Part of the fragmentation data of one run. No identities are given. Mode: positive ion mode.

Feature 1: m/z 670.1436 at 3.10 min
strong (>30%): 652.342 653.181
medium (5-30%): 484.565 571.627 572.552 609.367 626.298 627.408 628.201 634.563 649.308 651.513
weak (<5%): 403.752 414.368 423.667 635.421 654.112 661.291

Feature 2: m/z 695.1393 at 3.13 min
strong (>30%): 677.263 678.264
medium (5-30%): 507.463 510.431 571.736 578.856 597.311 598.154 635.439 651.105 653.228 659.538 660.541 666.628 673.637 683.320 683.988 685.620

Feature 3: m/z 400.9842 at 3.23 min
strong (>30%): 201.134 383.225 385.924
medium (5-30%): 283.300 299.196 300.201 301.199 311.329 329.271 340.330 341.234 357.268 365.335 378.749 382.241 384.311 391.912 397.193

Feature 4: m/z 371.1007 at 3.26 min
strong (>30%): 285.009
medium (5-30%): 91.057 111.044 128.953 268.262 268.979 281.050 293.054 299.062 343.109 355.069 371.104
weak (<5%): 129.055 133.085 149.046 266.997 326.081 328.079

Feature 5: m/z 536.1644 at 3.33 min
strong (>30%): 149.045 281.051 299.061 415.036
medium (5-30%): 167.055 221.084 223.063 239.095 341.017 344.976 359.028 520.918
weak (<5%): 225.043 326.965

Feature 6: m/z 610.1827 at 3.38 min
strong (>30%): 221.084 285.009 299.061 355.069
medium (5-30%): 91.057 149.045 167.055 225.043 239.094 268.978 281.051 344.976 400.984 418.994
weak (<5%): 266.997 339.039 359.028 415.036

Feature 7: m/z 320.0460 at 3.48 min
strong (>30%): 302.992
medium (5-30%): 285.026 302.101
weak (<5%): 249.084 257.140 276.047 284.100 292.185 311.851

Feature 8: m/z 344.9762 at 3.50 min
strong (>30%): 327.073 344.974
medium (5-30%): 269.977 286.010 317.092 326.071 327.234 328.960
weak (<5%): 92.860 128.890 170.058 179.031 179.849 230.934 245.194 293.909 312.787 327.027

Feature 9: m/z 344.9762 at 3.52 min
strong (>30%): 327.099
medium (5-30%): 326.101 328.114 328.944
weak (<5%): 309.167 313.168 315.068

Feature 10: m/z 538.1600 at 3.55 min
strong (>30%): 149.045 167.055 281.051 283.048 299.061 300.062 301.059 346.974 460.950 521.918
medium (5-30%): 151.041 221.084 282.051 344.976 345.977 361.025 417.035 522.916

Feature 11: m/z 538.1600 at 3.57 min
strong (>30%): 505.118 521.126
medium (5-30%): 281.004 283.005 520.261 521.799
weak (<5%): 282.009

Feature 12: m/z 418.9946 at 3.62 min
strong (>30%): 275.124 363.187 401.106 402.110 403.089
medium (5-30%): 127.156 149.020 293.154 359.152 375.179 400.281
weak (<5%): 305.283 330.191 345.258 376.182 382.862 396.753 404.993

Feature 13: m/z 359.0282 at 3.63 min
strong (>30%): 238.049
medium (5-30%): 108.044 136.039 224.070
weak (<5%): 289.001

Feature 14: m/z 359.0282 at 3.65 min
strong (>30%): 224.109 238.082 341.173
medium (5-30%): 191.111 245.174 313.074 315.232 317.146 323.139 326.968 331.120 336.799 340.219 342.180 343.031
weak (<5%): 235.292 256.225 271.265

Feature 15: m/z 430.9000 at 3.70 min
strong (>30%): 98.984 158.964
medium (5-30%): 149.045 208.953 210.950 360.028 361.025
weak (<5%): 320.918 342.018 343.015 359.028 413.076 430.904

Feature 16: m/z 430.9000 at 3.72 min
strong (>30%): 318.925 320.918 342.024 342.994
medium (5-30%): 158.932 208.922 210.919 341.027 413.141
weak (<5%): 294.983 361.021 412.326

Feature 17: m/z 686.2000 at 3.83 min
strong (>30%): 429.118 430.079 431.146
medium (5-30%): 341.004 343.078 355.149 356.104 357.146 668.519 669.372
weak (<5%): 221.000 342.012 447.324 549.925 600.893 651.392 652.967 680.925

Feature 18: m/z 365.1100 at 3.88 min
strong (>30%): 203.052 365.105
medium (5-30%): 185.042
weak (<5%): 170.081 346.974

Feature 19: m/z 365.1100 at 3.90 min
strong (>30%): 185.006 203.015 328.997 347.159
medium (5-30%): 170.143 249.217 272.130 319.172 330.194 335.180 348.175 356.251
weak (<5%): 171.075 277.210 281.169 305.163 306.368 308.127

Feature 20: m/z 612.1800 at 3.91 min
strong (>30%): 91.057 149.045 221.084 239.094 285.009 286.009 287.007 299.061 355.069 357.067
medium (5-30%): 167.055 223.081 281.050 283.047 301.058 346.973 356.070 402.982

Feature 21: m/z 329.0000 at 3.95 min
strong (>30%): 133.006 250.953 252.954 311.167
medium (5-30%): 89.056 134.048 135.039 174.931 177.039 178.134 179.130 221.142 222.166 223.160 240.196 284.104 285.159 310.178

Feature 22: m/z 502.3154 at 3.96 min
strong (>30%): 119.079 121.029 128.953 134.941 139.878 142.098 253.947 264.046 265.057 302.003 336.992 436.364 475.089 485.126

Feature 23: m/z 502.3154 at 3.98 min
strong (>30%): 459.268 484.198 485.200 493.420
medium (5-30%): 281.063 361.250 365.993 387.130 415.012 442.236 458.333 466.015 467.150 491.155 494.279 495.475 496.128 496.751

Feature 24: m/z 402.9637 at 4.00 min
strong (>30%): 385.203 386.092 387.911
medium (5-30%): 267.051 283.272 297.223 325.054 343.187 357.286 359.210 366.946 368.032 373.201 380.333 384.260 386.953 394.077 394.875

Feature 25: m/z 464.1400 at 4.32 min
strong (>30%): 404.938 446.001
medium (5-30%): 90.870 90.899 209.868 387.120 406.066 406.917 441.344

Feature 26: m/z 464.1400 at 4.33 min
strong (>30%): 446.153 447.132
medium (5-30%): 296.270 404.139 429.200 455.036 455.689
weak (<5%): 405.015 413.452 415.766 418.372 419.940 432.506 443.805 445.207 452.295 456.356 458.335

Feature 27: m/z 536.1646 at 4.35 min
strong (>30%): 149.045 281.051 299.061 415.036
medium (5-30%): 167.055 221.084 223.063 239.095 341.017 344.976 359.028
weak (<5%): 225.043 326.966

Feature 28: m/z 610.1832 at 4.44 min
strong (>30%): 285.009 355.069
medium (5-30%): 149.045 221.084 239.095 281.051 299.061 344.976 400.984 415.036 418.995
weak (<5%): 91.057 167.055 268.978

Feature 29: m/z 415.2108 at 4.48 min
strong (>30%): 119.032
medium (5-30%): 126.971 133.033 177.121 277.078 279.110 295.091 327.084 371.143 397.204 398.232 406.430
weak (<5%): 91.073 221.069 265.211 280.137 309.246 380.134

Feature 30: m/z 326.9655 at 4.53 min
strong (>30%): 133.086 326.963
medium (5-30%): 98.984 134.089 177.112 309.191
weak (<5%): 131.070 168.006 221.139 233.036 308.061 311.941

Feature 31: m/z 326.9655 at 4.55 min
strong (>30%): 133.002 177.040 221.069 250.910 309.144
medium (5-30%): 89.042 239.078 265.122 283.124 308.215 310.122 318.247
weak (<5%): 174.962 195.091 222.077 267.156 268.155 291.001

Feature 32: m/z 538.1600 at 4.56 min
strong (>30%): 149.045 281.051 283.048 299.061 300.062 301.058 346.973 417.034
medium (5-30%): 151.041 167.055 221.084 282.051 344.976 361.025 416.036 460.952 521.918 522.917

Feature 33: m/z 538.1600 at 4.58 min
strong (>30%): 505.091 521.144
medium (5-30%): 281.014 281.967 282.992 520.364
weak (<5%): 504.240 519.319

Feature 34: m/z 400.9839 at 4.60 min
strong (>30%): 383.190 384.243 385.942 392.660
medium (5-30%): 201.080 213.072 255.137 299.162 300.133 301.252 329.174 341.204 355.235 357.163 365.223 371.181 382.235 396.021

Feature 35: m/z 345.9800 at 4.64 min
strong (>30%): 108.044 328.050
medium (5-30%): 239.081 268.978 270.957 310.040
weak (<5%): 179.067 253.060 293.018 294.992

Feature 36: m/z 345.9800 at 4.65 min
strong (>30%): 328.067
medium (5-30%): 327.179 329.174
weak (<5%): 108.048 239.131 302.095 310.253 330.080

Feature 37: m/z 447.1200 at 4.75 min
strong (>30%): 431.113
medium (5-30%): 174.892 429.153 430.400
weak (<5%): 343.032 417.216 437.665 438.536

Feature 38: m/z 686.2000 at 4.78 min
strong (>30%): 431.063
medium (5-30%): 342.054 343.017 355.052 357.011 429.149 430.040 668.415 669.313 674.336
weak (<5%): 221.049 295.102 341.052 447.239 642.035 644.165 651.506 658.712

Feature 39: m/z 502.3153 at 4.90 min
strong (>30%): 484.262 485.263
medium (5-30%): 133.087 177.052 221.043 265.125 353.278 361.280 397.218 404.876 415.170 466.084 467.293 472.145 480.001 493.454 494.418 495.972

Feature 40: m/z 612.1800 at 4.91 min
strong (>30%): 285.009 355.069 356.069 357.067
medium (5-30%): 91.057 149.045 221.084 223.081 239.094 281.050 283.049 286.010 287.006 299.060 301.058 402.980 417.033 420.993

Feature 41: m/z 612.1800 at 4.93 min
strong (>30%): 355.026 356.018 357.030
medium (5-30%): 373.203 579.126 594.232 595.198
weak (<5%): 221.094 223.014 281.033 283.035 601.111 603.497

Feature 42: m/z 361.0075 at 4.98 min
strong (>30%): 326.989 343.076
medium (5-30%): 301.201 317.118 325.149 331.240 342.409 344.165 345.040 351.971 352.733
weak (<5%): 118.095 191.145 271.147 273.108 299.140 315.188 333.207

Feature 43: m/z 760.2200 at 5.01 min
strong (>30%): 184.073
medium (5-30%): 96.967 149.045 155.811 281.049 283.047 299.062 300.064 301.059 346.975 359.026 391.070 412.423 422.805 423.216 472.126 703.246
weak (<5%): 486.241

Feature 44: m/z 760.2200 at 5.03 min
strong (>30%): 184.035 281.059 282.974 429.172 431.142 503.142 505.092 742.398
medium (5-30%): 282.065 341.041 430.160 504.079 575.439 662.557 716.424 725.490 743.426 754.803

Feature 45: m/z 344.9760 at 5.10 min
strong (>30%): 327.171 328.164
medium (5-30%): 326.209 328.942
weak (<5%): 151.119 245.134 299.200 300.146 301.130 309.142 315.039 317.246 339.312

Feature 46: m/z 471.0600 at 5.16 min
strong (>30%): 259.986 353.973
medium (5-30%): 174.970 192.980 222.991 241.001 258.989 277.997 330.956 336.984 357.063
weak (<5%): 165.999 211.006 267.032 300.886 355.048 371.983 395.857

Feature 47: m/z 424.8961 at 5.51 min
strong (>30%): 158.903
medium (5-30%): 310.999 330.925 383.856 406.138 407.075 408.034 415.879
weak (<5%): 387.982 389.134 395.325 397.028

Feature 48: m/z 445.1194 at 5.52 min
strong (>30%): 149.045 158.964 251.951 304.869 341.017 359.028 398.855
medium (5-30%): 91.057 133.065 167.055 225.042 233.940 250.949 322.880 324.987 325.888 345.938 380.844

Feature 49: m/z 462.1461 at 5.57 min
strong (>30%): 291.938 309.948 362.908 386.877 402.963 404.942 444.026
medium (5-30%): 205.958 229.957 268.922 274.880 292.890 344.898 367.919 380.919 385.926 420.971 427.002

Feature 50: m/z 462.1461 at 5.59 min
strong (>30%): 367.911 420.858 444.023 445.039
medium (5-30%): 347.962 368.921 385.965 403.000 438.833 445.661 453.851
weak (<5%): 386.971 402.050 418.254 419.863 427.211 432.302 453.029

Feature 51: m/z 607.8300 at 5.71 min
strong (>30%): 590.716
medium (5-30%): 493.064 494.162 589.425 591.370
weak (<5%): 577.364 598.643 599.630

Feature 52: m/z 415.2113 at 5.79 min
strong (>30%): 119.034
medium (5-30%): 126.983 277.111 295.061 300.969 373.880 397.134 398.064 406.205 406.907
weak (<5%): 91.107 133.069 151.063 247.100 279.135 326.949 355.145 369.164

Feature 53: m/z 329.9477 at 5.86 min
strong (>30%): 288.887 311.285 312.070
medium (5-30%): 225.235 253.932 270.229 312.990
weak (<5%): 163.109 215.128 215.990 226.118 252.047 253.033 283.133 284.271 294.157 299.227 307.010

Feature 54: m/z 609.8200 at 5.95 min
strong (>30%): 285.009 355.069
medium (5-30%): 149.045 221.084 239.094 281.051 299.061 344.976 400.983 415.035 418.994
weak (<5%): 91.057 167.055 268.979 339.041

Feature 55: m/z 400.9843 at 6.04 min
strong (>30%): 300.265 383.204 384.143
medium (5-30%): 201.080 283.325 287.034 299.223 301.210 306.998 327.202 329.178 357.063 359.967 365.320 371.179 385.940 391.896 392.846

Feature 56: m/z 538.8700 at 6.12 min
strong (>30%): 149.045 283.048 299.061 300.062 301.058 398.854 416.865 417.033 421.870 460.951 492.840
medium (5-30%): 229.957 231.952 281.051 282.051 327.883 346.974 521.917

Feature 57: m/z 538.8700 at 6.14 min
strong (>30%): 497.845 521.148 522.097
medium (5-30%): 281.038 282.024 283.014 444.884 478.947 496.845 505.148 506.117 515.877 520.093
weak (<5%): 425.086 478.113 522.999 530.291 530.939

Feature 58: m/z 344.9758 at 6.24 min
strong (>30%): 327.110
medium (5-30%): 250.875 309.190 326.142 328.106 328.960
weak (<5%): 231.067 252.223 271.184 272.959 285.161 289.069 299.160 301.092 303.054 303.997 315.095

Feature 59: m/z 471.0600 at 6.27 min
strong (>30%): 174.969 222.990 241.001 336.983 357.063
medium (5-30%): 192.980 211.005 237.021 265.016 267.032 279.031 296.034 297.041 301.014 325.038 337.037 339.052 355.046

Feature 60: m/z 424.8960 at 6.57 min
strong (>30%): 158.938 406.152 407.150
medium (5-30%): 311.137 330.927 350.090 383.855 389.136 395.221 408.014 416.272
weak (<5%): 219.124 269.109 310.087 351.127 365.134 388.192 415.468

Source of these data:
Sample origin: Homo sapiens
MS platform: LTQ Orbitrap Velos
Preparation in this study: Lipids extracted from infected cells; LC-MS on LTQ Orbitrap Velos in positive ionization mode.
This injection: material: cells; dose: MOI 5; time: 60 h post-infection; strain: 2B4; method: lipidomics, positive ionization, LTQ Orbitrap Velos; treatment: icSARS-CoV infection
Data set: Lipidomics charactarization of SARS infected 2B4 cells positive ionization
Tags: proteomics
